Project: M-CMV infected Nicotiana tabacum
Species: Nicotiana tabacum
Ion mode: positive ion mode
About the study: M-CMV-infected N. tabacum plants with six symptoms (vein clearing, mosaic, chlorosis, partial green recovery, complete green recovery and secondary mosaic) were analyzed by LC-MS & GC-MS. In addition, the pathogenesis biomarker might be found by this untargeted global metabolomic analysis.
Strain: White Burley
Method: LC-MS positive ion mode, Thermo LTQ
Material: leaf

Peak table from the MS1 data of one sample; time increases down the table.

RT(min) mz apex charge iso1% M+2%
3.65 242.1 1.2e4 - - -
3.65 286.3 1.2e4 - - -
3.66 415.1 2.2e4 - - -
3.66 257.2 1.0e4 - - -
3.66 306.3 3.2e4 1 35 -
3.66 327.3 2.1e4 - - -
3.66 299.3 2.0e4 - - -
3.66 300.3 1.4e4 - - -
3.68 839.4 3.8e4 1 41 -
3.68 541.4 2.5e4 1 45 -
3.68 406.1 1.7e4 - - -
3.68 325.3 1.1e4 - - -
3.68 459.4 1.1e4 - - -
3.68 356.3 1.0e4 - - -
3.68 333.4 8.5e3 - - -
3.69 411.4 3.6e4 1 30 -
3.69 478.4 1.4e4 1 40 -
3.69 334.2 1.3e4 - - -
3.69 469.3 9.6e3 - - -
3.69 485.5 9.4e3 1 43 -
3.69 272.0 1.9e4 - - -
3.69 378.3 1.9e4 - - -
3.69 388.3 1.6e4 - - -
3.69 845.5 1.5e4 1 52 -
3.69 92.4 1.3e4 - - -
3.69 155.1 1.2e4 - - -
3.69 231.2 1.2e4 - - -
3.69 119.0 1.2e4 - - -
3.69 376.3 9.8e3 - - -
3.69 468.3 9.3e3 - - -
3.69 472.5 8.8e3 - - -
3.70 686.4 4.6e4 1 40 15
3.70 379.4 2.5e4 - - -
3.70 708.5 1.3e4 1 45 -
3.70 377.4 1.1e4 - - -
3.70 346.3 9.5e3 - - -
3.71 145.1 2.5e4 - - -
3.71 472.2 1.0e4 - - -
3.72 162.1 1.8e4 - - -
3.72 341.3 9.5e3 - - -
3.74 875.1 9.9e3 - - -
3.74 156.2 9.5e3 - - -
3.74 544.5 1.2e4 - - -
3.74 455.3 1.2e4 - - -
3.74 893.1 1.1e4 - - -
3.74 80.2 1.0e4 - - -
3.74 386.5 9.9e3 - - -
3.74 349.4 9.7e3 - - -
3.74 545.4 9.6e3 - - -
3.75 521.5 5.2e4 - - -
3.75 763.1 5.0e4 - - -
3.75 387.7 4.1e4 - - -
3.75 370.4 3.5e4 - - -
3.75 360.2 1.6e4 - - -
3.75 389.1 1.5e4 - - -
3.75 104.0 1.5e4 - - -
3.75 461.3 1.2e4 - - -
3.75 365.4 1.1e4 - - -
3.75 546.3 1.1e4 - - -
3.75 456.4 9.4e3 - - -
3.75 462.2 9.4e3 - - -
3.75 517.0 8.9e3 - - -
3.76 411.4 1.4e4 - - -
3.76 477.4 8.7e3 - - -
3.77 176.1 1.5e4 - - -
3.77 821.3 2.2e4 1 37 -
3.77 838.7 1.9e4 - - -
3.77 270.2 1.7e4 - - -
3.77 861.6 1.3e4 1 54 -
3.77 247.2 1.2e4 - - -
3.78 331.2 1.5e4 - - -
3.78 345.3 9.5e3 - - -
3.79 236.1 3.1e4 - - -
3.79 492.4 2.6e4 - - -
3.79 493.4 2.0e4 - - -
3.79 491.5 9.2e3 - - -
3.80 451.3 1.7e4 - - -
3.80 92.2 1.1e4 - - -
3.80 362.2 9.7e3 - - -
3.80 225.2 3.4e4 - - -
3.81 285.2 2.4e4 - - -
3.81 245.2 1.2e4 - - -
3.81 146.1 1.1e4 - - -
3.81 578.9 8.9e3 - - -
3.83 172.1 4.6e4 - - -
3.83 300.1 2.9e4 - - -
3.83 423.5 1.9e4 1 24 -
3.83 315.3 1.2e4 - - -
3.83 312.0 1.1e4 - - -
3.83 299.1 4.8e4 - - -
3.83 534.2 1.8e4 1 36 -
3.83 312.9 1.7e4 - - -
3.83 283.3 1.1e4 - - -
3.83 539.5 9.0e3 - - -
3.83 430.3 8.6e3 - - -
3.84 233.2 2.8e4 - - -
3.84 503.6 9.8e3 - - -
3.84 298.2 9.8e3 - - -
3.84 504.2 9.2e3 - - -
3.85 303.5 2.1e4 - - -
3.85 251.2 2.1e4 - - -
3.85 956.4 1.5e4 1 65 -
3.85 687.2 1.5e4 1 41 21
3.85 263.2 1.3e4 - - -
3.85 314.2 1.2e4 - - -
3.85 273.2 1.1e4 - - -
3.85 381.3 9.1e3 - - -
3.85 378.1 4.0e4 1 38 -
3.85 377.2 3.3e4 - - -
3.85 361.3 2.5e4 - - -
3.85 258.0 2.2e4 - - -
3.85 376.2 1.5e4 - - -
3.85 345.3 1.5e4 - - -
3.85 382.4 1.1e4 - - -
3.85 346.3 9.7e3 - - -
3.86 319.1 4.1e4 1 25 -
3.86 259.1 2.2e4 - - -
3.86 383.4 1.8e4 - - -
3.86 360.3 1.5e4 - - -
3.86 286.3 1.2e4 - - -
3.86 359.4 1.2e4 - - -
3.86 517.3 1.1e4 - - -
3.87 186.1 3.7e4 - - -
3.87 239.3 3.6e4 - - -
3.87 223.1 1.7e4 - - -
3.87 260.1 8.5e3 - - -
3.88 389.4 4.1e4 - - -
3.88 393.3 2.9e4 1 32 -
3.88 388.2 2.6e4 - - -
3.88 390.4 2.2e4 - - -
3.88 446.3 1.7e4 1 38 -
3.88 398.4 1.2e4 - - -
3.88 266.1 1.1e4 - - -
3.89 387.7 2.0e4 - - -
3.89 445.4 1.9e4 - - -
3.89 397.4 1.3e4 - - -
3.89 536.1 1.0e4 - - -
3.89 823.3 3.9e4 1 43 16
3.89 843.5 2.4e4 1 36 -
3.89 313.2 1.4e4 - - -
3.89 321.3 1.4e4 - - -
3.89 838.2 1.2e4 1 68 -
3.89 837.3 1.2e4 - - -
3.89 380.2 9.3e3 - - -
3.90 372.3 1.3e4 - - -
3.91 473.4 3.0e4 - - -
3.91 501.4 1.6e4 - - -
3.91 472.5 8.4e3 - - -
3.91 476.5 3.6e4 - - -
3.91 477.5 2.8e4 - - -
3.91 478.4 1.6e4 - - -
3.91 619.9 1.5e4 - - -
3.91 510.1 1.1e4 - - -
3.91 415.4 9.7e3 - - -
3.91 141.1 8.6e3 - - -
3.93 233.2 4.6e4 - - -
3.93 467.3 1.6e4 1 42 23
3.94 519.3 1.7e4 1 48 -
3.94 467.6 1.7e4 - - -
3.94 541.4 1.1e4 - - -
3.94 341.4 1.1e4 - - -
3.94 638.1 8.9e3 - - -
3.94 105.9 2.5e4 - - -
3.94 362.3 2.4e4 - - -
3.94 414.3 1.3e4 - - -
3.94 363.2 1.2e4 - - -
3.94 405.2 1.2e4 - - -
3.94 419.4 8.7e3 - - -
3.95 208.2 2.8e4 - - -
3.95 103.1 1.5e4 - - -
3.95 314.2 9.7e3 - - -
3.95 450.5 8.5e3 - - -
3.96 356.3 2.6e4 - - -
3.96 355.3 2.3e4 - - -
3.96 333.3 1.9e4 - - -
3.96 317.2 1.2e4 - - -
3.96 286.3 1.2e4 - - -
3.96 357.3 1.1e4 - - -
3.96 211.2 3.3e4 - - -
3.96 451.2 2.1e4 1 42 -
3.97 238.2 3.0e4 - - -
3.97 524.4 1.2e4 - - -
3.98 218.1 2.4e4 - - -
3.98 839.6 1.1e4 - - -
3.99 320.1 4.6e4 1 30 -
3.99 603.1 3.6e4 - - -
3.99 299.4 1.8e4 - - -
3.99 105.1 1.7e4 - - -
3.99 605.2 1.0e4 - - -
3.99 404.3 9.4e3 - - -
3.99 462.0 9.2e3 - - -
4.00 318.4 3.6e4 - - -
4.00 323.3 2.6e4 - - -
4.00 624.3 2.2e4 - - -
4.00 602.2 2.2e4 - - -
4.00 392.2 1.6e4 - - -
4.00 389.3 1.2e4 - - -
4.00 401.4 1.2e4 - - -
4.00 387.2 9.0e3 - - -
4.00 469.2 8.5e3 - - -
4.01 264.2 4.0e4 1 27 -
4.01 242.1 2.4e4 - - -
4.01 457.3 1.2e4 - - -
4.01 390.5 1.1e4 - - -
4.01 290.1 8.6e3 - - -
4.02 227.1 4.3e4 - - -
4.02 173.1 3.6e4 - - -
4.02 222.1 3.3e4 - - -
4.02 221.5 1.8e4 - - -
4.02 511.7 1.2e4 - - -
4.02 361.3 1.2e4 - - -
4.02 408.2 1.2e4 - - -
4.02 338.2 8.8e3 - - -
4.03 282.2 5.1e4 - - -
4.03 225.2 4.3e4 - - -
4.03 224.2 4.0e4 - - -
4.03 247.2 2.8e4 - - -
4.03 413.4 2.5e4 - - -
4.03 414.5 2.0e4 - - -
4.03 143.1 1.7e4 - - -
4.03 226.2 1.7e4 - - -
4.03 825.1 1.2e4 - - -
4.03 248.2 1.0e4 - - -
4.03 366.2 1.0e4 - - -
4.04 308.1 3.1e4 - - -
4.04 346.1 2.8e4 1 26 -
4.04 246.1 2.7e4 - - -
4.04 86.3 2.1e4 - - -
4.04 147.1 1.5e4 - - -
4.04 310.2 1.1e4 - - -
4.04 441.3 1.0e4 - - -
4.04 351.4 8.7e3 - - -
4.05 526.2 1.0e4 - - -
4.05 684.5 9.2e3 1 53 -
4.05 126.1 9.1e3 - - -
4.05 291.2 9.0e3 - - -
4.06 822.6 4.0e4 - - -
4.06 475.9 2.5e4 - - -
4.06 373.3 1.8e4 - - -
4.06 368.3 1.3e4 - - -
4.06 503.4 1.1e4 - - -
4.06 193.3 9.6e3 - - -
4.06 876.3 9.6e3 - - -
4.06 533.4 9.2e3 - - -
4.06 563.2 9.1e3 - - -
4.06 477.3 8.8e3 - - -
4.07 549.3 1.7e4 1 38 -
4.07 101.0 1.7e4 - - -
4.07 700.3 1.5e4 - - -
4.07 805.5 1.4e4 1 71 -
4.07 604.9 1.4e4 - - -
4.07 340.3 1.0e4 - - -
4.07 867.3 1.0e4 1 31 -
4.08 192.1 1.8e4 - - -
4.08 294.2 1.8e4 - - -
4.08 440.8 9.0e3 - - -
4.09 308.1 2.5e4 - - -
4.09 307.3 1.0e4 - - -
4.09 277.2 9.0e3 - - -
4.10 981.4 1.8e4 1 79 -
4.10 837.3 1.2e4 - - -
4.11 486.3 1.0e4 - - -
4.11 837.8 5.2e4 - - -
4.11 235.1 3.7e4 - - -
4.11 242.1 2.2e4 - - -
4.11 841.0 1.2e4 - - -
4.11 243.2 1.1e4 - - -
4.11 859.2 1.1e4 - - -
4.11 359.3 1.0e4 - - -
4.11 485.3 1.0e4 - - -
4.11 273.3 1.0e4 - - -
4.11 354.3 9.2e3 - - -
4.12 838.5 4.1e4 1 70 25
4.12 244.1 2.6e4 - - -
4.12 268.1 2.4e4 - - -
4.12 249.2 1.2e4 - - -
4.12 524.4 1.1e4 - - -
4.12 865.4 1.1e4 - - -
4.13 298.3 1.2e4 - - -
4.15 492.4 8.9e3 - - -
4.16 590.5 8.6e3 - - -
4.16 593.2 3.4e4 1 30 27
4.16 92.1 1.4e4 - - -
4.16 599.5 9.0e3 - - -
4.17 585.3 1.8e4 1 25 -
4.17 584.2 1.4e4 - - -
4.17 552.4 1.2e4 - - -
4.17 494.4 1.1e4 - - -
4.17 569.5 8.5e3 1 51 -
4.18 216.1 2.7e4 - - -
4.18 525.5 2.4e4 1 27 -
4.18 520.0 1.9e4 1 38 -
4.18 294.3 1.5e4 - - -
4.18 575.5 1.4e4 1 47 -
4.18 345.3 1.3e4 - - -
4.18 411.4 1.2e4 - - -
4.18 412.4 9.6e3 - - -
4.18 404.2 9.3e3 - - -
4.19 241.2 3.2e4 - - -
4.19 389.3 2.6e4 - - -
4.19 752.2 1.7e4 1 28 -
4.19 231.2 1.2e4 - - -
4.19 242.2 1.1e4 - - -
4.19 323.2 9.6e3 - - -
4.19 805.4 4.7e4 1 51 15
4.19 353.3 2.7e4 - - -
4.19 483.0 1.4e4 - - -
4.19 373.3 1.2e4 - - -
4.19 827.5 9.8e3 1 72 -
4.19 607.2 9.3e3 - - -
4.20 368.2 1.4e4 - - -
4.20 606.3 1.3e4 - - -
4.20 363.2 9.8e3 - - -
4.20 634.5 9.8e3 1 65 -
4.20 362.3 9.4e3 - - -
4.21 207.2 3.3e4 - - -
4.21 341.4 2.8e4 - - -
4.21 347.2 2.2e4 - - -
4.21 369.3 1.0e4 - - -
4.21 329.3 9.4e3 - - -
4.22 407.3 4.2e4 1 22 -
4.22 402.2 3.3e4 1 22 18
4.22 226.2 2.1e4 - - -
4.22 432.4 9.7e3 - - -
4.22 634.0 9.4e3 - - -
4.22 549.2 4.2e4 - - -
4.22 531.3 3.5e4 - - -
4.22 553.4 3.1e4 - - -
4.22 193.3 2.5e4 - - -
4.22 218.1 2.3e4 - - -
4.22 240.1 1.7e4 - - -
4.22 254.2 1.6e4 - - -
4.22 546.6 1.2e4 - - -
4.22 282.2 9.3e3 - - -
4.22 356.3 9.1e3 - - -
4.22 476.4 8.9e3 - - -
4.23 522.4 1.7e4 - - -
4.23 489.4 1.1e4 - - -
4.23 461.9 1.1e4 - - -
4.23 333.3 1.1e4 - - -
4.24 255.2 3.5e4 - - -
4.24 523.4 1.7e4 1 39 -
4.24 462.2 9.5e3 - - -
4.24 187.1 3.6e4 - - -
4.24 327.3 1.3e4 - - -
4.24 344.3 1.0e4 - - -
4.24 326.3 9.7e3 - - -
4.25 309.2 4.1e4 1 30 21
4.25 821.3 1.1e4 1 51 -
4.25 80.2 8.6e3 - - -
4.26 238.1 3.0e4 - - -
4.26 375.4 1.3e4 - - -
4.27 554.4 3.2e4 1 50 19
4.27 411.4 8.8e3 - - -
4.27 237.2 2.4e4 - - -
4.27 370.3 1.1e4 - - -
4.29 954.5 5.0e4 1 62 -
4.29 268.1 3.0e4 - - -
4.29 433.5 2.5e4 1 27 -
4.29 511.6 9.7e3 - - -
4.29 488.7 9.1e3 - - -
4.29 490.4 8.5e3 - - -
4.30 129.1 2.0e4 - - -
4.30 492.3 1.6e4 - - -
4.30 807.3 1.0e4 1 69 -
4.30 298.2 9.6e3 - - -
4.30 441.0 9.1e3 - - -
4.32 92.1 8.8e3 - - -
4.32 319.2 8.5e3 - - -
4.33 405.3 2.7e4 - - -
4.33 208.2 2.4e4 - - -
4.33 334.4 2.1e4 - - -
4.33 323.3 1.7e4 - - -
4.33 406.4 1.5e4 - - -
4.33 404.1 1.3e4 - - -
4.33 413.4 1.2e4 - - -
4.33 839.5 9.5e3 - - -
4.33 466.2 9.0e3 - - -
4.33 390.3 2.1e4 - - -
4.33 160.2 1.7e4 - - -
4.33 471.4 9.9e3 - - -
4.33 315.3 8.9e3 - - -
4.34 300.3 1.5e4 - - -
4.35 488.1 4.0e4 1 33 -
4.35 381.4 2.8e4 - - -
4.35 493.3 2.2e4 1 35 -
4.35 337.4 1.1e4 - - -
4.35 318.2 3.3e4 - - -
4.35 578.8 2.5e4 1 20 -
4.35 331.3 1.7e4 - - -
4.35 312.3 1.2e4 - - -
4.36 352.1 4.9e4 1 31 12
4.36 330.3 1.8e4 - - -
4.36 251.1 1.6e4 - - -
4.36 139.1 1.6e4 - - -
4.37 805.3 1.5e4 1 42 -
4.37 422.2 1.3e4 - - -
4.37 355.0 1.1e4 - - -
4.37 365.3 8.9e3 - - -
4.37 440.5 8.7e3 - - -
